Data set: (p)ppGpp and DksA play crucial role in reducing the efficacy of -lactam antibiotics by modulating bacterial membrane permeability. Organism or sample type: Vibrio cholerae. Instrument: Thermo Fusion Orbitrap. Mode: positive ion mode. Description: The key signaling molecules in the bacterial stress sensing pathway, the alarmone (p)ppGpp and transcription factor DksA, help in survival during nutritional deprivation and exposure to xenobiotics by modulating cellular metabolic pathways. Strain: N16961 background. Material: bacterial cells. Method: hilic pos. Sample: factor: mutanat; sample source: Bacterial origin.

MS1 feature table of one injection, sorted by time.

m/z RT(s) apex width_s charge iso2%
820.6722 104 1.2e4 12 - -
864.5284 104 1.1e4 14 - -
863.5672 104 1.0e4 14 - -
882.4991 104 1.0e4 18 - -
866.5255 104 9.7e3 16 - -
100.1122 104 8.8e3 44 - -
841.6017 104 7.3e3 12 - -
420.3192 104 6.8e3 53 - -
80.0208 104 6.3e3 11 - -
368.2416 104 5.9e3 25 - -
775.8551 105 7.0e4 9 - -
773.8579 105 6.3e4 7 - -
777.8522 105 6.3e4 7 - -
796.7847 105 4.4e4 9 - -
798.7817 105 3.8e4 9 - -
122.0813 105 3.4e4 34 - -
794.7873 105 3.1e4 11 - -
779.8493 105 3.0e4 7 - -
113.1074 105 2.6e4 69 - -
771.8610 105 2.4e4 9 - -
800.7789 105 2.2e4 7 - -
176.0376 105 1.9e4 23 - -
781.8465 105 1.8e4 5 - -
780.8105 105 1.7e4 7 - -
792.7903 105 1.6e4 9 - -
736.9549 105 1.5e4 9 - -
740.9488 105 1.3e4 12 - -
663.4540 105 1.1e4 35 - -
269.0995 105 9.4e3 30 - -
215.1254 105 8.2e3 23 - -
285.0983 105 7.7e3 16 - -
238.0935 105 6.5e3 18 - -
169.1336 105 6.2e3 20 - -
112.0758 105 5.3e3 27 - -
758.9199 107 6.0e4 12 - -
750.9315 107 4.3e4 9 - -
760.9171 107 2.5e4 12 - -
732.9959 107 2.2e4 47 - -
94.0322 107 1.9e4 11 - -
90.0551 107 1.9e4 14 - -
738.9517 107 1.6e4 11 - -
111.0554 107 1.5e4 28 - -
893.0057 107 1.4e4 14 - -
150.1125 107 1.3e4 35 - -
154.0863 107 8.0e3 14 - -
343.2956 107 7.9e3 9 - -
758.2220 107 7.6e3 37 - -
502.2437 107 6.8e3 28 - -
127.0503 109 2.3e4 12 - -
573.9881 109 2.1e4 11 - -
572.9899 109 1.5e4 12 - -
574.9868 109 1.5e4 16 - -
259.0926 109 9.8e3 7 - -
127.0867 109 5.7e3 16 - -
685.2040 109 5.5e3 25 - -
120.0656 111 1.3e4 11 - -
349.0546 111 1.2e4 14 - -
272.2949 111 1.1e4 18 - -
364.2612 111 8.8e3 7 - -
71.0857 111 6.3e3 40 - -
337.3144 111 5.7e3 9 - -
150.0550 112 8.1e4 12 - -
176.0917 112 1.8e4 14 - -
177.0659 112 1.8e4 14 - -
736.9895 112 1.8e4 47 - -
156.9840 112 1.8e4 53 - -
251.1503 112 8.0e3 9 - -
728.0051 114 3.6e4 49 - -
158.0812 114 1.2e4 20 - -
340.1252 114 1.0e4 27 - -
123.0918 114 8.0e3 26 - -
235.1904 114 6.7e3 49 - -
448.2542 114 6.3e3 32 - -
115.0754 114 6.2e3 41 - -
334.3035 114 6.0e3 27 - -
286.3105 116 6.0e4 12 - -
332.3312 116 4.9e4 9 - -
741.9843 116 2.8e4 49 - -
113.0347 116 1.0e4 18 - -
348.3109 116 7.6e3 14 - -
312.0960 116 6.7e3 20 - -
358.9800 118 8.5e4 246 - -
170.0812 118 5.6e4 16 - -
305.3032 118 2.7e4 9 - -
494.3242 118 1.9e4 14 - -
307.9735 118 1.7e4 46 - -
220.2182 118 1.0e4 7 - -
519.9865 118 1.0e4 44 - -
147.0765 118 1.0e4 11 - -
252.1806 118 8.7e3 62 - -
627.9903 118 8.1e3 31 - -
167.0816 118 7.0e3 16 - -
625.9935 118 5.9e3 42 - -
682.9904 118 5.4e3 30 - -
259.2825 120 5.7e4 12 - -
482.3245 120 2.2e4 11 - -
484.0187 120 7.8e3 37 - -
519.2679 120 6.9e3 12 - -
144.0656 121 1.9e4 14 - -
311.2582 121 1.0e4 11 - -
